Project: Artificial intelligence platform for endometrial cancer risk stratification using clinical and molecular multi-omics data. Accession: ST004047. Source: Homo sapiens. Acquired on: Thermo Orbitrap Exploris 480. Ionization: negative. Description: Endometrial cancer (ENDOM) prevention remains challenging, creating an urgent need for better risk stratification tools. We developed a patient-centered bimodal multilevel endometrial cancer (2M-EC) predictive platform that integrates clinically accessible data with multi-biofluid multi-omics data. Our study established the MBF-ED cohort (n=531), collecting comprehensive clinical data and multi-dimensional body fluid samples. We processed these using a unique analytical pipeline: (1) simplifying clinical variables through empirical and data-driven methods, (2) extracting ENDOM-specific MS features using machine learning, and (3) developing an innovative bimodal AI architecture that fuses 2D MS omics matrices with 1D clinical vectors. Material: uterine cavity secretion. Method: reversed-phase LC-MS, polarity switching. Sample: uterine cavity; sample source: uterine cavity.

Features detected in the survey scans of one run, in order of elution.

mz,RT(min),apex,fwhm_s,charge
508.391,10.60,7.8e5,9,-
236.105,10.61,5.2e5,11,-
383.353,10.62,1.9e6,6,1
857.517,10.62,1.0e6,6,1
940.537,10.62,9.8e5,13,1
115.076,10.64,5.8e6,9,1
816.531,10.64,2.9e6,11,-
507.388,10.64,2.0e6,9,-
121.029,10.64,1.9e6,36,1
561.489,10.64,9.6e5,13,-
907.534,10.64,6.4e5,6,1
845.558,10.65,3.9e6,11,1
744.554,10.65,8.9e5,7,1
102.932,10.66,2.8e6,10,-
118.927,10.66,7.4e5,38,-
93.398,10.66,6.7e5,10,-
353.342,10.67,3.7e6,5,1
806.497,10.67,9.5e5,7,-
760.513,10.68,5.8e5,9,1
201.941,10.70,1.7e6,95,-
198.942,10.70,1.6e6,58,-
474.362,10.70,1.4e6,5,1
749.531,10.70,6.0e5,6,1
740.523,10.71,5.2e6,5,1
117.929,10.71,3.1e6,42,-
204.940,10.71,2.3e6,98,-
786.529,10.71,2.0e6,8,1
202.940,10.71,1.9e6,95,-
203.941,10.71,1.0e6,20,-
206.942,10.71,1.0e6,20,-
178.888,10.71,7.2e5,13,-
871.576,10.71,6.9e5,5,-
116.921,10.72,5.2e6,13,-
714.508,10.72,2.3e6,5,1
94.981,10.72,2.2e6,92,-
117.919,10.72,1.3e6,9,-
886.552,10.72,6.4e5,9,-
832.507,10.72,5.3e5,16,1
437.268,10.73,2.3e6,9,1
95.976,10.73,9.6e5,6,-
599.320,10.75,5.5e6,8,1
136.892,10.75,5.0e6,5,-
433.345,10.75,4.7e6,5,1
826.560,10.75,3.6e6,12,1
207.878,10.75,1.6e6,5,-
150.890,10.75,1.5e6,3,-
135.895,10.75,1.5e6,5,-
100.937,10.75,1.4e6,5,-
180.860,10.75,1.4e6,6,-
205.878,10.75,1.2e6,5,-
212.850,10.75,1.2e6,5,-
178.859,10.75,1.1e6,5,-
204.879,10.75,8.9e5,6,-
132.900,10.75,6.9e5,5,-
118.900,10.75,6.4e5,3,-
137.892,10.75,6.4e5,5,-
208.849,10.75,6.1e5,6,-
177.909,10.75,5.8e5,5,-
209.881,10.75,5.3e5,5,-
238.078,10.76,4.5e6,3,2
200.859,10.76,3.0e6,5,-
679.151,10.76,1.7e6,3,-
817.161,10.76,1.1e6,3,-
852.575,10.76,1.0e6,9,-
359.990,10.76,9.9e5,5,-
177.860,10.76,9.7e5,5,-
174.861,10.76,9.7e5,5,-
201.880,10.76,9.1e5,5,-
606.075,10.76,8.9e5,3,-
162.914,10.76,8.3e5,7,-
176.859,10.76,8.3e5,6,-
266.018,10.76,8.1e5,4,-
210.849,10.76,8.0e5,6,-
239.868,10.76,7.9e5,5,-
206.851,10.76,7.4e5,6,-
342.000,10.76,7.3e5,5,-
246.075,10.76,7.0e5,4,-
203.878,10.76,6.5e5,5,-
201.859,10.76,6.5e5,5,-
206.879,10.76,6.0e5,5,-
100.938,10.76,6.0e5,5,-
179.861,10.76,5.9e5,5,-
182.862,10.76,5.5e5,5,-
182.856,10.76,5.4e5,5,-
237.868,10.76,5.4e5,3,-
769.830,10.76,5.1e5,2,-
230.062,10.77,3.1e6,4,2
568.606,10.77,2.9e6,3,2
469.544,10.77,2.7e6,3,2
481.058,10.77,2.1e6,3,-
300.039,10.77,1.9e6,3,-
239.086,10.77,1.8e6,3,2
215.012,10.77,1.8e6,3,3
419.988,10.77,1.6e6,3,-
458.061,10.77,1.3e6,4,-
347.003,10.77,1.2e6,4,-
458.030,10.77,1.0e6,3,-
497.070,10.77,9.5e5,5,-
209.850,10.77,9.1e5,5,-
332.174,10.77,8.1e5,3,2
781.089,10.77,7.9e5,3,-
565.048,10.77,7.5e5,3,-
302.534,10.77,7.5e5,3,-
79.957,10.77,7.4e5,5,-
124.007,10.77,6.9e5,4,-
216.854,10.77,6.4e5,5,-
425.044,10.77,6.0e5,3,-
477.541,10.77,5.9e5,3,-
485.557,10.77,5.8e5,4,-
225.070,10.77,5.8e5,5,-
435.252,10.77,5.3e5,7,-
550.311,10.77,5.1e5,4,-
248.080,10.78,5.6e6,3,2
240.051,10.78,4.9e6,4,1
191.020,10.78,4.9e6,5,-
403.556,10.78,2.2e6,4,2
522.284,10.78,2.1e6,7,1
390.041,10.78,2.1e6,4,-
467.067,10.78,1.8e6,3,2
289.010,10.78,1.8e6,4,-
110.025,10.78,1.7e6,4,-
505.069,10.78,1.6e6,3,2
489.055,10.78,1.4e6,3,2
111.009,10.78,1.3e6,4,-
378.735,10.78,1.3e6,3,-
216.051,10.78,1.2e6,5,-
497.167,10.78,1.2e6,3,-
128.035,10.78,1.1e6,4,-
284.041,10.78,1.1e6,4,-
175.025,10.78,1.1e6,4,-
413.531,10.78,1.1e6,3,-
276.021,10.78,1.1e6,3,-
513.066,10.78,1.1e6,3,-
336.377,10.78,1.1e6,3,-
241.072,10.78,9.3e5,3,-
291.083,10.78,9.3e5,3,-
540.054,10.78,7.1e5,3,-
167.997,10.78,7.0e5,5,-
512.574,10.78,6.8e5,3,-
111.020,10.78,6.6e5,3,-
196.062,10.78,6.4e5,3,-
652.046,10.78,5.8e5,3,-
312.694,10.78,5.7e5,3,-
320.369,10.78,5.5e5,3,-
314.709,10.78,5.2e5,3,-
457.539,10.78,5.2e5,3,-
374.459,10.78,5.1e5,3,-
348.000,10.78,5.1e5,4,-
342.044,10.79,4.4e6,5,1
78.959,10.79,3.6e6,7,-
325.520,10.79,2.3e6,4,2
377.034,10.79,1.8e6,3,2
323.029,10.79,1.4e6,3,-
464.315,10.79,1.3e6,7,-
113.024,10.79,1.2e6,4,-
306.076,10.79,1.0e6,6,-
482.962,10.79,7.3e5,5,-
159.528,10.79,7.1e5,5,-
344.006,10.79,6.7e5,5,-
579.597,10.79,6.6e5,3,-
346.056,10.79,5.7e5,13,-
601.009,10.80,3.0e6,5,1
321.220,10.80,1.0e6,8,-
264.952,10.80,9.0e5,5,-
300.001,10.81,2.4e6,5,-
622.991,10.81,1.8e6,5,1
364.026,10.81,1.1e6,5,-
546.282,10.81,1.0e6,7,1
194.906,10.81,8.8e5,3,-
98.956,10.81,8.7e5,7,-
204.904,10.81,5.8e5,11,-
527.971,10.82,4.2e6,6,1
327.233,10.82,2.2e6,4,1
549.953,10.82,1.9e6,6,1
305.249,10.82,1.7e6,5,1
478.294,10.82,1.4e6,5,1
582.378,10.82,1.4e6,5,1
186.929,10.82,1.3e6,5,-
436.284,10.82,1.2e6,6,1
268.933,10.82,1.2e6,4,-
508.341,10.82,1.2e6,6,-
164.889,10.82,9.0e5,5,-
442.017,10.82,6.7e5,8,-
331.264,10.82,5.9e5,5,-
329.249,10.82,5.3e5,5,-
644.973,10.82,5.3e5,4,-
200.945,10.83,2.6e6,7,-
554.346,10.83,2.1e6,4,1
452.279,10.83,1.4e6,5,1
282.948,10.83,1.3e6,8,-
297.244,10.83,1.2e6,7,1
448.005,10.83,1.1e6,10,-
295.228,10.83,9.0e5,6,1
365.268,10.83,8.9e5,4,-
253.217,10.83,8.9e5,5,-
816.576,10.83,7.8e5,4,-
337.236,10.83,6.8e5,4,-
363.252,10.83,6.4e5,3,-
174.002,10.83,5.7e5,7,-
277.217,10.83,5.2e5,4,-
